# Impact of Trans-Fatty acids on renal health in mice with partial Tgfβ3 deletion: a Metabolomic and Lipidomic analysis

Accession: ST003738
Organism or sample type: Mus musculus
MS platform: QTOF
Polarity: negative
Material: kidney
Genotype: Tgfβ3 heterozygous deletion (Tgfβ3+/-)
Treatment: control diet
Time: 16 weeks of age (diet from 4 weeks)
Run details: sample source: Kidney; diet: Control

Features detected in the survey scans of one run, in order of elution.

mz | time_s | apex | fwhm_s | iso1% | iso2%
642.378 | 392 | 1.3e3 | 25 | - | -
934.540 | 393 | 2.0e3 | 58 | - | -
891.568 | 394 | 1.6e3 | 82 | - | -
817.512 | 396 | 1.4e3 | 22 | - | -
803.521 | 396 | 1.3e3 | 72 | - | -
915.574 | 397 | 2.6e3 | 43 | - | -
433.965 | 397 | 1.2e3 | 29 | - | -
780.484 | 397 | 1.2e3 | 62 | - | -
255.010 | 399 | 4.4e3 | 24 | - | -
328.956 | 399 | 2.7e3 | 22 | 33 | 50
769.487 | 399 | 1.8e3 | 34 | - | -
226.998 | 400 | 2.6e3 | 29 | - | -
403.049 | 400 | 1.2e3 | 28 | - | -
914.573 | 402 | 4.2e3 | 73 | - | -
375.951 | 402 | 2.6e3 | 24 | - | -
577.085 | 402 | 1.8e3 | 182 | 41 | -
744.480 | 403 | 1.2e3 | 24 | - | -
163.924 | 406 | 2.2e3 | 564 | - | -
935.549 | 406 | 2.2e3 | 79 | - | -
493.338 | 406 | 1.4e3 | 14 | - | -
445.250 | 406 | 1.3e3 | 10 | - | -
182.955 | 406 | 1.2e3 | 213 | - | -
256.954 | 407 | 2.8e3 | 228 | - | -
486.229 | 407 | 1.3e3 | 13 | - | -
210.950 | 408 | 3.9e3 | 286 | - | -
309.280 | 408 | 1.4e3 | 12 | - | -
248.962 | 408 | 1.2e3 | 34 | - | -
243.890 | 410 | 1.3e3 | 63 | - | -
239.904 | 411 | 1.9e3 | 427 | - | -
746.496 | 411 | 1.5e3 | 23 | - | -
244.972 | 412 | 2.1e3 | 218 | - | -
847.549 | 414 | 1.5e3 | 45 | - | -
235.926 | 415 | 2.3e3 | 122 | - | -
224.965 | 416 | 5.4e3 | 294 | - | -
270.971 | 416 | 4.8e3 | 265 | - | -
836.515 | 416 | 1.8e3 | 143 | - | -
877.555 | 416 | 1.5e3 | 136 | - | -
150.981 | 417 | 1.3e3 | 133 | - | -
852.537 | 418 | 2.2e3 | 78 | - | -
872.529 | 419 | 4.8e3 | 23 | 55 | -
833.536 | 419 | 4.7e3 | 36 | - | -
757.485 | 419 | 2.0e3 | 29 | - | -
861.533 | 424 | 1.2e3 | 193 | - | -
413.003 | 425 | 1.6e3 | 149 | - | -
758.496 | 428 | 2.6e3 | 18 | - | -
845.530 | 429 | 1.6e3 | 160 | - | -
196.970 | 431 | 1.9e3 | 410 | - | -
917.586 | 431 | 1.2e3 | 32 | - | -
759.500 | 432 | 1.2e3 | 20 | - | -
950.564 | 434 | 2.2e3 | 34 | - | -
853.541 | 434 | 1.1e3 | 46 | - | -
754.076 | 436 | 4.4e3 | 193 | - | -
282.011 | 436 | 1.8e3 | 144 | - | -
949.564 | 437 | 3.3e3 | 32 | - | -
523.990 | 438 | 1.2e3 | 144 | - | -
356.030 | 439 | 2.8e3 | 145 | - | -
857.507 | 439 | 2.7e3 | 35 | - | -
951.570 | 440 | 1.1e3 | 68 | - | -
856.505 | 442 | 4.9e3 | 33 | - | -
264.966 | 442 | 4.7e3 | 186 | - | -
352.858 | 443 | 2.5e3 | 133 | - | -
357.027 | 443 | 1.7e3 | 144 | - | -
877.510 | 444 | 3.7e3 | 17 | 58 | 25
772.510 | 444 | 3.6e3 | 43 | 49 | -
824.508 | 444 | 2.6e3 | 34 | 44 | -
607.041 | 446 | 2.4e3 | 185 | - | -
265.972 | 447 | 2.3e3 | 181 | - | -
880.520 | 447 | 1.9e3 | 79 | 62 | -
904.584 | 447 | 1.6e3 | 104 | - | -
808.480 | 447 | 1.4e3 | 30 | 66 | -
875.495 | 448 | 2.6e3 | 15 | 60 | -
374.955 | 448 | 2.0e3 | 144 | - | -
902.573 | 450 | 3.5e3 | 193 | - | -
714.471 | 450 | 2.7e3 | 60 | - | -
712.456 | 450 | 2.4e3 | 16 | - | -
621.437 | 450 | 1.4e3 | 14 | 52 | -
355.987 | 451 | 1.5e3 | 134 | - | -
917.589 | 451 | 1.5e3 | 5 | - | -
301.932 | 453 | 1.3e3 | 144 | - | -
896.529 | 454 | 4.6e3 | 29 | 50 | -
815.526 | 454 | 3.8e3 | 82 | - | -
782.496 | 454 | 1.8e3 | 51 | 59 | -
801.506 | 454 | 1.3e3 | 55 | - | -
903.577 | 455 | 1.8e3 | 171 | - | -
340.985 | 456 | 1.2e3 | 147 | - | -
220.976 | 457 | 4.3e3 | 295 | - | -
894.604 | 457 | 1.9e3 | 65 | - | -
330.031 | 457 | 1.3e3 | 147 | - | -
800.505 | 458 | 2.8e3 | 42 | - | -
736.516 | 459 | 3.2e3 | 11 | 58 | 24
235.925 | 460 | 2.1e3 | 24 | - | -
757.075 | 460 | 1.3e3 | 179 | - | -
401.975 | 460 | 1.2e3 | 174 | - | -
252.997 | 461 | 4.8e3 | 151 | - | -
180.918 | 464 | 1.3e3 | 113 | - | -
294.994 | 465 | 5.4e3 | 151 | - | -
771.500 | 468 | 3.0e3 | 24 | - | -
311.962 | 468 | 1.2e3 | 187 | - | -
826.522 | 470 | 5.3e3 | 139 | 48 | -
935.549 | 470 | 2.3e3 | 30 | - | -
534.020 | 471 | 1.9e3 | 151 | - | -
931.518 | 472 | 4.7e3 | 20 | 57 | -
608.039 | 472 | 1.7e3 | 290 | - | -
225.917 | 474 | 1.5e3 | 60 | - | -
936.552 | 474 | 1.3e3 | 31 | - | -
836.539 | 475 | 2.9e3 | 55 | - | -
803.520 | 476 | 3.0e3 | 51 | - | -
448.978 | 476 | 1.3e3 | 146 | - | -
605.406 | 477 | 1.2e3 | 14 | - | -
875.544 | 480 | 1.8e3 | 56 | - | -
818.536 | 480 | 1.4e3 | 18 | - | -
726.120 | 481 | 1.5e3 | 175 | - | -
606.039 | 482 | 4.4e3 | 261 | - | -
176.979 | 482 | 1.5e3 | 231 | - | -
802.518 | 483 | 5.5e3 | 52 | - | -
794.497 | 483 | 4.5e3 | 90 | 51 | -
299.936 | 483 | 3.1e3 | 145 | - | -
339.988 | 483 | 2.5e3 | 150 | - | -
926.569 | 483 | 1.3e3 | 167 | - | -
890.572 | 484 | 3.5e3 | 40 | - | -
838.523 | 484 | 1.9e3 | 179 | 55 | -
447.977 | 485 | 3.7e3 | 148 | - | -
874.544 | 485 | 3.1e3 | 67 | - | -
847.550 | 486 | 1.5e3 | 55 | 58 | -
429.048 | 487 | 2.6e3 | 147 | - | -
221.947 | 487 | 2.0e3 | 329 | - | -
891.573 | 487 | 1.9e3 | 44 | 56 | -
837.543 | 487 | 1.6e3 | 53 | - | -
818.501 | 487 | 1.3e3 | 9 | - | -
221.970 | 487 | 1.2e3 | 16 | - | -
459.004 | 488 | 3.5e3 | 177 | - | -
738.472 | 488 | 2.3e3 | 47 | 60 | -
834.517 | 488 | 1.5e3 | 24 | - | -
846.547 | 489 | 2.8e3 | 58 | - | -
295.993 | 489 | 1.8e3 | 175 | - | -
430.007 | 490 | 1.9e3 | 148 | - | -
254.937 | 492 | 3.4e3 | 145 | - | -
756.075 | 492 | 2.2e3 | 196 | - | -
835.544 | 492 | 1.3e3 | 11 | - | -
818.545 | 492 | 1.2e3 | 14 | - | -
727.536 | 493 | 1.9e3 | 52 | - | -
899.543 | 493 | 1.4e3 | 47 | - | -
820.514 | 494 | 3.1e3 | 78 | 58 | -
193.030 | 494 | 1.2e3 | 147 | - | -
327.034 | 494 | 1.1e3 | 143 | - | -
533.022 | 495 | 2.5e3 | 180 | - | -
947.982 | 495 | 1.4e3 | 15 | 106 | -
180.918 | 496 | 1.5e3 | 80 | - | -
764.489 | 496 | 1.5e3 | 31 | - | -
966.500 | 497 | 1.2e3 | 10 | - | -
328.956 | 498 | 3.2e3 | 144 | - | -
503.066 | 499 | 1.9e3 | 145 | - | -
870.546 | 499 | 1.3e3 | 114 | - | -
755.077 | 500 | 2.8e3 | 201 | - | -
834.529 | 500 | 1.3e3 | 56 | 55 | -
859.503 | 502 | 3.0e3 | 28 | - | -
915.526 | 502 | 1.6e3 | 28 | 73 | -
854.549 | 504 | 1.9e3 | 136 | 61 | -
221.974 | 504 | 1.1e3 | 18 | - | -
831.557 | 505 | 3.4e3 | 62 | - | -
691.479 | 506 | 1.5e3 | 31 | - | -
693.494 | 506 | 1.3e3 | 31 | - | -
919.605 | 506 | 1.2e3 | 66 | - | -
841.534 | 506 | 1.2e3 | 113 | - | -
856.525 | 507 | 1.2e3 | 7 | - | -
800.482 | 508 | 1.3e3 | 25 | - | -
725.122 | 509 | 2.2e3 | 181 | - | -
201.897 | 512 | 1.1e3 | 80 | - | -
792.487 | 514 | 1.2e3 | 39 | - | -
958.498 | 515 | 2.3e3 | 16 | 33 | -
774.484 | 515 | 1.7e3 | 9 | 41 | -
980.999 | 515 | 1.4e3 | 11 | 116 | -
696.461 | 516 | 1.4e3 | 31 | - | -
918.601 | 518 | 2.0e3 | 82 | - | -
926.589 | 518 | 1.2e3 | 35 | 49 | -
958.998 | 518 | 1.2e3 | 13 | - | -
722.476 | 519 | 1.2e3 | 42 | - | -
942.602 | 521 | 1.4e3 | 63 | - | -
886.578 | 522 | 5.3e3 | 45 | 48 | 23
810.525 | 522 | 2.6e3 | 63 | 61 | -
861.518 | 525 | 3.1e3 | 37 | 51 | -
914.575 | 526 | 2.2e3 | 47 | - | -
714.470 | 527 | 3.2e3 | 16 | 45 | -
774.518 | 527 | 1.8e3 | 14 | - | -
375.951 | 528 | 3.3e3 | 143 | - | -
460.002 | 529 | 2.2e3 | 151 | - | -
730.501 | 529 | 1.3e3 | 18 | - | -
745.049 | 530 | 1.2e3 | 169 | - | -
310.965 | 531 | 2.0e3 | 182 | - | -
773.513 | 531 | 1.3e3 | 28 | - | -
385.982 | 532 | 4.5e3 | 149 | - | -
919.553 | 532 | 1.9e3 | 39 | 58 | -
329.958 | 532 | 1.2e3 | 138 | - | -
786.525 | 533 | 2.0e3 | 43 | - | -
698.476 | 533 | 1.5e3 | 35 | 45 | -
775.529 | 533 | 1.2e3 | 29 | - | -
712.456 | 534 | 3.3e3 | 19 | 45 | -
728.487 | 534 | 1.2e3 | 36 | - | -
956.986 | 536 | 3.3e3 | 13 | 99 | -
162.839 | 536 | 1.2e3 | 338 | - | -
856.504 | 537 | 3.0e3 | 36 | - | -
670.030 | 537 | 1.6e3 | 264 | - | -
776.488 | 538 | 2.8e3 | 18 | 51 | -
219.968 | 538 | 2.2e3 | 154 | - | -
820.555 | 538 | 1.9e3 | 9 | - | -
181.927 | 539 | 1.8e3 | 150 | - | -
862.578 | 541 | 4.1e3 | 34 | 51 | -
859.547 | 541 | 3.7e3 | 38 | - | -
901.572 | 541 | 1.6e3 | 27 | - | -
752.487 | 542 | 5.2e3 | 15 | 47 | -
860.559 | 542 | 5.1e3 | 46 | - | -
669.494 | 542 | 1.5e3 | 26 | - | -
764.517 | 542 | 1.5e3 | 29 | - | -
801.516 | 542 | 1.4e3 | 26 | - | -
819.554 | 543 | 4.6e3 | 31 | - | -
256.934 | 543 | 1.5e3 | 99 | - | -
861.516 | 544 | 2.4e3 | 17 | - | -
255.943 | 544 | 1.2e3 | 32 | - | -
129.976 | 545 | 1.2e3 | 127 | - | -
667.479 | 546 | 1.8e3 | 23 | 42 | -
818.070 | 546 | 1.4e3 | 50 | - | -
813.530 | 547 | 2.6e3 | 20 | - | -
596.011 | 547 | 1.8e3 | 149 | - | -
768.486 | 547 | 1.2e3 | 12 | - | -
864.539 | 548 | 4.4e3 | 23 | 51 | -
800.515 | 548 | 2.6e3 | 27 | - | -
521.993 | 548 | 2.1e3 | 147 | - | -
863.527 | 548 | 1.3e3 | 21 | - | -
235.943 | 549 | 4.6e3 | 584 | - | -
794.506 | 549 | 2.6e3 | 22 | - | -
820.541 | 549 | 1.9e3 | 23 | - | -
237.020 | 549 | 1.1e3 | 136 | - | -
950.561 | 550 | 1.6e3 | 45 | - | -
764.514 | 550 | 1.5e3 | 15 | 46 | -
746.046 | 550 | 1.5e3 | 151 | - | -
910.575 | 551 | 1.2e3 | 109 | - | -
381.988 | 552 | 2.5e3 | 147 | - | -
828.096 | 552 | 2.3e3 | 33 | - | -
744.048 | 552 | 2.0e3 | 184 | - | -
330.953 | 552 | 1.5e3 | 144 | - | -
840.538 | 553 | 4.4e3 | 20 | 46 | -
949.565 | 554 | 2.1e3 | 42 | - | -
293.987 | 555 | 2.5e3 | 148 | - | -
191.954 | 555 | 2.3e3 | 265 | - | -
784.488 | 555 | 1.7e3 | 24 | 58 | -
829.097 | 555 | 1.7e3 | 33 | - | -
449.973 | 555 | 1.5e3 | 147 | - | -
740.487 | 556 | 5.2e3 | 12 | 48 | -
370.003 | 556 | 2.4e3 | 153 | - | -
822.524 | 556 | 2.1e3 | 82 | - | -
856.526 | 557 | 1.6e3 | 12 | 58 | -
948.990 | 558 | 4.6e3 | 5 | 95 | -
971.993 | 558 | 1.7e3 | 5 | 112 | -
221.025 | 563 | 1.9e3 | 455 | - | -
426.968 | 563 | 1.9e3 | 33 | - | -
611.320 | 564 | 4.4e3 | 13 | 50 | 14
473.285 | 564 | 3.1e3 | 17 | 33 | -
173.871 | 564 | 1.7e3 | 155 | - | -
57.951 | 564 | 1.6e3 | 16 | - | -
99.945 | 564 | 1.5e3 | 23 | - | -
123.005 | 564 | 1.4e3 | 39 | - | -
735.504 | 564 | 1.4e3 | 12 | 60 | -
792.494 | 565 | 5.7e3 | 9 | 46 | 52
93.909 | 565 | 5.4e3 | 19 | - | -
861.672 | 565 | 5.4e3 | 8 | 60 | 22
528.238 | 565 | 4.6e3 | 11 | - | -
156.996 | 565 | 4.4e3 | 9 | - | -
514.276 | 565 | 4.3e3 | 9 | 39 | -
58.959 | 565 | 4.3e3 | 26 | - | -
525.239 | 565 | 3.8e3 | 11 | 36 | 63
604.461 | 565 | 3.7e3 | 10 | 47 | -
105.014 | 565 | 3.3e3 | 34 | - | -
562.297 | 565 | 3.2e3 | 11 | 39 | -
307.856 | 565 | 2.9e3 | 428 | - | -
397.227 | 565 | 2.7e3 | 11 | - | -
128.878 | 565 | 2.5e3 | 66 | - | -
217.861 | 565 | 2.3e3 | 97 | - | -
94.918 | 565 | 2.3e3 | 16 | - | -
320.887 | 565 | 2.2e3 | 44 | - | -
176.950 | 565 | 2.2e3 | 20 | - | -
102.934 | 565 | 1.9e3 | 425 | - | -
677.208 | 565 | 1.7e3 | 13 | 33 | -
137.899 | 565 | 1.6e3 | 17 | - | -
574.281 | 565 | 1.5e3 | 11 | - | -
122.931 | 565 | 1.5e3 | 18 | - | -
86.954 | 565 | 1.4e3 | 16 | - | -
737.518 | 565 | 1.2e3 | 22 | - | -
667.179 | 565 | 1.2e3 | 15 | - | -
507.344 | 565 | 1.1e3 | 14 | - | -
529.238 | 566 | 5.6e3 | 12 | - | -
353.201 | 566 | 5.3e3 | 12 | 18 | -
352.856 | 566 | 4.7e3 | 29 | 16 | -
530.240 | 566 | 4.5e3 | 10 | - | -
485.274 | 566 | 4.4e3 | 11 | 47 | -
552.268 | 566 | 4.3e3 | 15 | 41 | 45
88.970 | 566 | 4.2e3 | 17 | - | -
90.905 | 566 | 4.2e3 | 15 | - | -
132.959 | 566 | 3.9e3 | 17 | - | -
158.979 | 566 | 3.8e3 | 191 | - | -
160.990 | 566 | 3.6e3 | 22 | - | -
126.881 | 566 | 3.4e3 | 259 | - | -
136.910 | 566 | 3.4e3 | 23 | - | -
249.978 | 566 | 3.3e3 | 17 | - | -
117.001 | 566 | 3.1e3 | 18 | - | -
597.304 | 566 | 3.1e3 | 12 | 37 | -
916.618 | 566 | 2.8e3 | 9 | 54 | -
756.516 | 566 | 2.7e3 | 23 | 45 | -
304.914 | 566 | 2.7e3 | 153 | - | -
906.596 | 566 | 2.6e3 | 8 | 64 | 46
312.172 | 566 | 2.4e3 | 17 | - | -
327.184 | 566 | 2.2e3 | 20 | - | -
180.900 | 566 | 1.9e3 | 19 | - | -
896.567 | 566 | 1.8e3 | 13 | 77 | 83
441.253 | 566 | 1.5e3 | 12 | - | -
915.597 | 566 | 1.5e3 | 14 | - | -
585.321 | 566 | 1.5e3 | 12 | 49 | -
61.989 | 566 | 1.4e3 | 26 | - | -
406.861 | 566 | 1.3e3 | 20 | - | -
493.328 | 566 | 1.3e3 | 11 | - | -
248.963 | 566 | 1.2e3 | 137 | - | -
135.902 | 567 | 4.5e3 | 20 | - | -
338.874 | 567 | 3.4e3 | 21 | - | -
114.988 | 567 | 3.4e3 | 21 | - | -
337.205 | 567 | 2.6e3 | 13 | 21 | -
218.868 | 567 | 2.4e3 | 19 | - | -
420.843 | 567 | 2.0e3 | 26 | - | -
269.131 | 567 | 1.9e3 | 26 | - | -
381.232 | 567 | 1.8e3 | 15 | - | -
92.902 | 567 | 1.7e3 | 10 | - | -
635.410 | 567 | 1.6e3 | 20 | - | -
603.259 | 567 | 1.3e3 | 13 | - | -
564.252 | 568 | 3.4e3 | 14 | 39 | -
563.333 | 568 | 2.7e3 | 14 | 32 | 23
174.878 | 568 | 2.1e3 | 25 | - | -
242.944 | 568 | 2.0e3 | 153 | - | -
159.982 | 568 | 1.7e3 | 23 | - | -
130.888 | 568 | 1.3e3 | 21 | - | -
393.172 | 568 | 1.1e3 | 51 | - | -
204.981 | 569 | 3.4e3 | 21 | - | -
262.859 | 569 | 1.9e3 | 27 | - | -
126.936 | 569 | 1.7e3 | 16 | - | -
207.976 | 569 | 1.6e3 | 22 | - | -
195.912 | 569 | 1.2e3 | 26 | - | -
221.947 | 570 | 3.6e3 | 62 | - | -
235.926 | 570 | 3.4e3 | 183 | - | -
90.998 | 570 | 3.3e3 | 469 | - | -
710.485 | 570 | 1.7e3 | 13 | 49 | -
554.223 | 570 | 1.4e3 | 25 | - | -
560.215 | 571 | 3.0e3 | 22 | 35 | -
172.866 | 572 | 1.3e3 | 97 | - | -
559.218 | 573 | 4.8e3 | 23 | - | -
794.426 | 573 | 1.4e3 | 27 | 65 | -
548.187 | 575 | 1.8e3 | 18 | 41 | -
738.471 | 575 | 1.7e3 | 22 | - | -
930.940 | 576 | 3.3e3 | 199 | - | -
546.189 | 576 | 1.6e3 | 20 | - | -
874.576 | 579 | 2.5e3 | 13 | - | -
920.595 | 580 | 5.0e3 | 21 | 57 | 23
241.059 | 580 | 1.1e3 | 40 | - | -
693.494 | 583 | 3.8e3 | 28 | 48 | -
922.597 | 583 | 1.4e3 | 10 | - | -
695.509 | 584 | 3.3e3 | 34 | - | -
813.543 | 584 | 1.3e3 | 36 | - | -
875.587 | 584 | 1.2e3 | 14 | - | -
209.929 | 586 | 1.6e3 | 66 | - | -
696.512 | 588 | 1.6e3 | 33 | - | -
698.476 | 592 | 1.5e3 | 18 | - | -
766.505 | 592 | 1.2e3 | 68 | - | -
859.499 | 593 | 3.6e3 | 17 | 54 | -
899.530 | 594 | 5.2e3 | 18 | 52 | -
861.513 | 594 | 3.6e3 | 17 | 60 | -
844.488 | 594 | 3.5e3 | 16 | 55 | -
843.549 | 594 | 3.2e3 | 99 | - | -
696.460 | 594 | 1.7e3 | 17 | - | -
820.543 | 595 | 1.9e3 | 59 | - | -
804.519 | 597 | 3.3e3 | 38 | 59 | -
755.077 | 597 | 2.5e3 | 242 | - | -
874.548 | 597 | 2.1e3 | 35 | - | -
910.574 | 597 | 1.5e3 | 74 | - | -
1066.652 | 598 | 2.4e3 | 17 | 66 | -
880.533 | 598 | 1.2e3 | 35 | - | -
917.538 | 600 | 4.7e3 | 27 | 60 | 24
651.104 | 600 | 1.3e3 | 147 | - | -
760.493 | 601 | 1.9e3 | 17 | 58 | 76
386.983 | 601 | 1.1e3 | 223 | - | -
900.592 | 602 | 3.0e3 | 36 | 57 | -
607.421 | 602 | 2.0e3 | 11 | 41 | -
875.545 | 602 | 1.5e3 | 32 | - | -
898.544 | 602 | 1.1e3 | 44 | - | -
736.493 | 605 | 2.5e3 | 18 | 61 | -
918.604 | 605 | 1.7e3 | 47 | 64 | -
756.075 | 606 | 2.1e3 | 241 | - | -
568.263 | 609 | 3.4e3 | 15 | 41 | 42
558.233 | 609 | 3.4e3 | 14 | 38 | 76
523.339 | 609 | 2.3e3 | 12 | 35 | -
858.592 | 610 | 3.0e3 | 16 | 47 | -
957.512 | 610 | 2.4e3 | 15 | 86 | 34
894.582 | 610 | 1.9e3 | 33 | - | -
972.586 | 611 | 3.2e3 | 14 | 64 | -
618.477 | 611 | 1.3e3 | 23 | - | -
